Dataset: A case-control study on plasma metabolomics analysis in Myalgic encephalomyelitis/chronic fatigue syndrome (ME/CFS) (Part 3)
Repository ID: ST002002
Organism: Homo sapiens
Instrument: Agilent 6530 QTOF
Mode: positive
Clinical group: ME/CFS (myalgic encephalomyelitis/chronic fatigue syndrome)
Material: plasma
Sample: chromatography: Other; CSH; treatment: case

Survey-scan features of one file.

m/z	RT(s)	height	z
796.584	317	5.8e4	1
241.221	317	1.6e4	1
425.197	319	1.8e4	-
768.589	320	2.1e5	1
742.574	320	1.1e5	1
187.060	320	1.1e4	-
439.212	321	1.5e4	-
772.584	323	1.4e5	1
794.604	324	1.7e5	1
724.526	325	2.3e4	1
541.537	325	1.3e4	-
754.605	326	1.1e4	1
731.605	327	2.8e5	1
834.600	327	2.5e5	1
810.600	327	2.1e5	1
540.534	327	3.3e4	-
753.583	327	1.3e4	-
744.589	327	1.3e5	1
1194.813	327	8.2e4	1
1264.892	327	4.7e4	1
820.620	327	2.4e4	1
1221.826	327	1.9e4	1
1278.906	327	1.5e4	1
478.388	328	3.8e4	-
798.599	328	3.2e4	-
750.545	328	2.0e4	-
773.543	328	3.6e4	-
734.569	329	2.6e5	1
751.547	329	2.8e4	1
852.666	329	1.0e4	1
579.534	329	3.8e5	1
780.623	329	3.7e4	1
838.648	329	3.2e4	1
1502.088	329	1.8e4	1
770.603	330	5.9e4	1
479.391	330	1.3e4	1
1511.123	330	2.5e4	1
758.613	331	4.8e4	1
757.620	331	8.7e4	-
784.598	331	2.9e4	-
